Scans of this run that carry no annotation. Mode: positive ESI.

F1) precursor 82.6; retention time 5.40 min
       Mass rel_int [%]
-----------------------
       60.8          20
       69.9         100
       78.8          30

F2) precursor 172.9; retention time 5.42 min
       Mass rel_int [%]
-----------------------
       56.9          16
       69.8           6
       71.0           6
       71.9           5
       83.9           9
       99.9           5
      112.0          17
      113.0           7
      114.0           9
      125.9          29
      126.9          20
      129.0          18
      130.0          91
      130.8          34
      131.9           6
      136.1           4
      136.9          35
      143.0           7
      144.0           9
      145.0           7
      148.9           6
      151.2          46
      151.9          22
      153.9          90
      154.9         100
      156.2           7
      159.9          42
      160.5          56
      161.0          11
      163.4           7

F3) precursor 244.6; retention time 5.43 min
       Mass rel_int [%]
-----------------------
      112.0           5
      114.9           5
      118.0          11
      119.9          10
      129.0           7
      147.0          19
      155.9          17
      175.9          30
      181.0          20
      185.0          11
      200.1          15
      217.0          20
      226.0          58
      227.1         100
      228.0          12
      234.6           5
      235.2           5

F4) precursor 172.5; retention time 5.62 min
       Mass rel_int [%]
-----------------------
       56.8          19
       70.9           4
       83.9           5
      101.9           7
      111.9          17
      113.9          12
      125.9          12
      127.9           6
      128.9          18
      130.0         100
      130.9          17
      136.9          34
      144.0           5
      150.9          55
      154.0          42
      154.9          65
      159.3          12
      159.9          47

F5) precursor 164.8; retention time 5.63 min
       Mass rel_int [%]
-----------------------
       94.9           9
      107.0           7
      118.9          18
      119.8          42
      121.0          27
      122.0          21
      122.9          16
      123.8          14
      132.9           6
      136.1           9
      137.0           5
      141.8           6
      142.9          13
      143.5          79
      144.0          26
      145.9          46
      146.9          89
      152.3         100
      152.9          22
      153.5           6
      156.2           4

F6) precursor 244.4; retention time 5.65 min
       Mass rel_int [%]
-----------------------
      111.9           5
      114.9           4
      117.9          10
      120.1          12
      129.1           7
      147.0          17
      155.9          16
      167.9           6
      171.0           5
      176.0          17
      177.0           5
      181.0          24
      184.0           6
      185.0          10
      197.1           4
      198.0           5
      199.1           5
      200.0          21
      209.0           8
      214.2           4
      217.0          22
      225.0          37
      226.0          88
      227.0         100
      228.0          11
      235.3           4

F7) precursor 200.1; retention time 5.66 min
       Mass rel_int [%]
-----------------------
       86.0           9
      127.9          10
      130.0          10
      131.1          12
      140.8          23
      155.1          22
      157.2          10
      167.0           5
      170.0           7
      181.1           8
      182.0          32
      187.9           4
      188.9           5
      191.0         100

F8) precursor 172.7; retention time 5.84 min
       Mass rel_int [%]
-----------------------
       56.8          16
       70.9           5
       84.0           7
      101.9           4
      112.0          20
      113.9          10
      125.9          17
      126.9           8
      127.9           8
      129.0          18
      130.0         100
      130.9          25
      136.9          17
      143.9           5
      144.9           5
      149.0           4
      151.2          20
      154.0          54
      154.9          48
      155.9           4
      159.9          36
      160.4          19

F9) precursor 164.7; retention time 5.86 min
       Mass rel_int [%]
-----------------------
      119.0          11
      119.8          11
      120.9           7
      122.0           7
      122.9           8
      123.9           8
      141.8           5
      142.9          35
      143.6         100
      146.0          23
      146.9          45
      152.1          83
      152.8          34
      155.0           5

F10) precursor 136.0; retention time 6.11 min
       Mass rel_int [%]
-----------------------
       72.9          28
       74.0           6
       81.0           5
       86.0           5
       87.0          15
       88.9         100
       90.0          10
       90.9          10
      107.0          36
      108.0          13
      109.0          13
      116.9          36
      117.9          26
      118.9          54
      124.1          37
      125.1          10
      127.5           5

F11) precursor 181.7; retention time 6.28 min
       Mass rel_int [%]
-----------------------
      118.9          64
      135.9          24
      137.0           7
      164.9         100

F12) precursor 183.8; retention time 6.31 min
       Mass rel_int [%]
-----------------------
       66.9           7
       70.9           6
       82.8           5
       98.9          10
      108.9          21
      113.0           6
      119.0           7
      124.9           5
      127.1           6
      137.0          26
      138.1          13
      141.9           5
      153.2           5
      154.0          10
      155.0          15
      155.9           6
      160.5          10
      164.9          81
      166.0         100
      167.0           8
      168.0           6
      171.6          11
      174.4          34

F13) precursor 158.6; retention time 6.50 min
       Mass rel_int [%]
-----------------------
       73.9           6
       98.9           8
       99.8           5
      111.9           7
      112.9         100
      113.9          37
      116.9          18

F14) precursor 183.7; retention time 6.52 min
       Mass rel_int [%]
-----------------------
      108.9          15
      137.0          10
      137.9          16
      141.8           9
      153.9           7
      155.1          11
      162.4           6
      165.0          86
      165.9         100
      166.9           5
      174.4          26
      175.0           6

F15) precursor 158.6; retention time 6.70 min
       Mass rel_int [%]
-----------------------
       73.9           4
       98.9           7
       99.9           5
      112.0           8
      113.0         100
      113.8          29
      116.9          17

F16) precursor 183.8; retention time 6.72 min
       Mass rel_int [%]
-----------------------
      109.0           7
      136.9          21
      137.9          12
      141.8          15
      153.0           7
      154.1           6
      155.1           7
      155.9           5
      160.4           6
      164.9          75
      165.9         100
      166.9          11
      174.5          23
      175.1           9

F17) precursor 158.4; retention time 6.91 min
       Mass rel_int [%]
-----------------------
       98.9           5
      112.0           7
      112.9         100
      113.8          20
      116.9          11

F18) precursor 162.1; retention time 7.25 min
       Mass rel_int [%]
-----------------------
       59.9          59
       83.0           5
       84.9           9
       89.9           6
       92.0          10
       98.9           5
      100.9           6
      101.9          25
      102.9          47
      105.1           9
      105.9           6
      113.0          63
      113.9          10
      115.0          77
      115.9           7
      116.9          18
      118.0          22
      119.0          24
      126.1           4
      128.9           5
      130.1          37
      131.0          11
      131.5          16
      132.9          94
      134.1          16
      135.0          33
      136.2           7
      142.9         100
      143.9          83
      145.0          38
      146.1          15
      148.1           6
      152.1          26
      152.8          14
      153.5           5

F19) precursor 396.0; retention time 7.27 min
       Mass rel_int [%]
-----------------------
      161.0           6
      238.1          15
      239.1          27
      240.1          13
      247.9           5
      252.1           8
      253.1          15
      254.1          12
      337.2           4
      363.3          11
      368.3           5
      378.2          11
      379.3          14
      380.3         100
      381.3          14

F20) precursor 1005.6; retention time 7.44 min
       Mass rel_int [%]
-----------------------
      377.1          13
      408.4           5
      496.3          14
      503.5          19
      523.6          10
      560.8           5
      563.7          15
      882.1           5
      953.0           5
      967.8           5
      985.4           5
      985.9          91
      986.9         100
      988.1          26

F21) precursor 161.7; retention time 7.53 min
       Mass rel_int [%]
-----------------------
       59.8          15
       83.9           7
       90.0           9
       98.0           4
       99.0           4
      100.9          10
      102.0          10
      102.8          14
      112.9          43
      114.0           5
      114.9          78
      116.0           7
      117.1           4
      117.9          15
      119.1          12
      130.0          26
      130.7           7
      132.9          44
      135.0           7
      139.4           8
      142.9         100
      143.9          76
      145.1           9
      151.4          14
      152.0           5

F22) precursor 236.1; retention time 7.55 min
       Mass rel_int [%]
-----------------------
       69.9           7
      109.9          41
      117.9          69
      118.8           5
      137.9          11
      162.1          48
      163.1           6
      166.0         100
      167.0          11
      190.0          19
      191.0           7
      207.1          61
      208.0           9
      217.1          18
      218.0           7

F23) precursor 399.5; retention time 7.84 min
       Mass rel_int [%]
-----------------------
      207.1          11
      208.0           6
      229.8           7
      245.9           9
      250.0          71
      269.9          10
      298.1          36
      380.1          25
      381.1          26
      382.0         100
      383.1           5

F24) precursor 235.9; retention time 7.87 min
       Mass rel_int [%]
-----------------------
       69.9           7
      109.9          46
      117.9          67
      137.9          14
      162.0          58
      163.0           7
      165.9         100
      167.0           8
      190.0          18
      191.0           6
      207.0          63
      208.0           9
      217.0          22
      218.0           6

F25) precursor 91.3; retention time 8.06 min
       Mass rel_int [%]
-----------------------
       58.9          87
       69.9          81
       78.9         100
       79.6          89
       81.9           8
       87.8          77
       91.0          11

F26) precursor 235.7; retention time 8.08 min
       Mass rel_int [%]
-----------------------
       69.8           6
      109.9          43
      118.0          30
      137.9          13
      162.0          54
      163.0           7
      165.9         100
      166.9           9
      190.0          19
      191.0           7
      207.0          66
      208.0           8
      217.0          22
      218.0           8

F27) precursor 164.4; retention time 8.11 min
       Mass rel_int [%]
-----------------------
      118.9           4
      119.8          10
      120.9          42
      122.1          12
      123.0           5
      142.9         100
      143.4          27
      144.9           6
      145.9          88
      147.0          30
      151.8          88
      153.0           6
      155.4           5

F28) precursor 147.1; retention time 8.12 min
       Mass rel_int [%]
-----------------------
      100.0           8
      117.9          53
      118.9         100
      127.9          11
      128.9          11

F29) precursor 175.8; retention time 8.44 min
       Mass rel_int [%]
-----------------------
       59.8          42
      115.9          33
      130.0          25
      148.0           7
      157.0         100
      158.0          74
      158.9          33

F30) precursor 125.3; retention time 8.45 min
       Mass rel_int [%]
-----------------------
       84.7         100
       96.9          10
       97.9           5
      103.9           5
      106.9          11
      107.8          36
      115.8           6

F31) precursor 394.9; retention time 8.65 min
       Mass rel_int [%]
-----------------------
      120.0           4
      161.0          12
      162.0           5
      175.1          16
      176.1          10
      222.0           5
      230.2           6
      231.2           8
      232.2           8
      238.1          35
      239.1          33
      240.1          12
      252.1          31
      253.1          31
      254.1          11
      279.2           4
      280.2           4
      281.1           6
      282.1           5
      293.2           5
      294.2           4
      295.2          12
      296.2          22
      307.2           5
      308.1           5
      321.2           5
      335.2           5
      336.2           5
      361.3          11
      362.3          11
      376.3          11
      377.3          15
      378.2          67
      379.3         100
      380.3          24

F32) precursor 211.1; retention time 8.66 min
       Mass rel_int [%]
-----------------------
       97.9           5
      110.0          74
      110.9           5
      192.0         100
      193.1          19

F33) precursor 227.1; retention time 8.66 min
       Mass rel_int [%]
-----------------------
      156.0           4
      208.1          65
      209.1         100
      210.0          17
      211.0           7

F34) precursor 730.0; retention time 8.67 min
       Mass rel_int [%]
-----------------------
      319.2         100
      320.3          11
      401.2          61
      402.3          10
      410.2           6
      411.2          98
      412.2          11
      519.3          22
      528.5           5
      529.4          68
      530.4          10
      610.4           9
      611.4          93
      612.4          13
      711.4          13
      712.3           5

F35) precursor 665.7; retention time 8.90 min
       Mass rel_int [%]
-----------------------
      338.2           7
      341.1           6
      381.4           6
      423.3          11
      451.3           6
      463.2           6
      465.2          14
      476.3          13
      477.3          10
      478.3           5
      480.3          14
      493.2          21
      505.3           9
      507.3           8
      520.2          16
      521.3           7
      522.3           4
      523.3         100
      524.3          11
      532.3           4
      538.3          21
      549.4           8
      550.3          19
      567.4          18
      590.3          30
      591.4           4
      603.3          10
      605.3          91
      606.4          12
      619.3          52
      620.3          11
      623.3           6
      646.3           5
      647.3          87
      648.3          14

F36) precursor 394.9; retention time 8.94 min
       Mass rel_int [%]
-----------------------
      161.0           8
      175.0          10
      232.1           9
      238.0          32
      239.0          20
      240.0           7
      247.9           5
      252.0          22
      253.1          18
      254.1           5
      297.2           5
      362.3          11
      377.2           8
      378.3           8
      379.2         100
      380.3          22
      381.2           4

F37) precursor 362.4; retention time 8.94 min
       Mass rel_int [%]
-----------------------
      181.0           7
      209.0          17
      210.2          12
      211.0           9
      221.0         100
      222.0          77
      223.0          54
      224.1          21
      234.0          11
      235.0          43
      236.1          30
      237.1          18
      248.2           9
      250.2           7
      260.3           9
      261.1          13
      263.1          19
      275.2          11
      276.2          12
      277.2          13
      278.1          16
      290.3          10
      291.1          11
      294.3          14
      303.3          10
      304.2          20
      305.1           8
      306.3          14
      317.1           9
      318.2          14
      319.2          17
      332.3          11
      333.2          11
      344.2          28
      345.2          25
      346.4           8

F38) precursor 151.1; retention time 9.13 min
       Mass rel_int [%]
-----------------------
      103.8          31
      109.9          12
      127.8           4
      130.0           5
      131.9          14
      132.8         100
      133.8           5
      139.1           5

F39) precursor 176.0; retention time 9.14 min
       Mass rel_int [%]
-----------------------
       59.8          37
      115.9          30
      128.9           4
      129.9          23
      140.0           5
      148.0          10
      156.9         100
      158.0          62
      158.9          39
      166.4           6

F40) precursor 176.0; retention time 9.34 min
       Mass rel_int [%]
-----------------------
       59.8          37
      115.9          28
      130.0          21
      134.0           4
      139.9           5
      148.0           9
      157.0         100
      158.0          59
      158.9          39
      166.3           4

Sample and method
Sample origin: Streptomyces coelicolor
Instrument: LTQ FT
Preparation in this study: nanoDESI-MS directly from colonies on agar; polar and non-polar extraction solvents; LTQ FT instrument.
This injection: material: colony on agar; strain: M145; treatment: untreated control
Data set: Streptomyces coelicolor vs. bacterial signaling molecules
Repository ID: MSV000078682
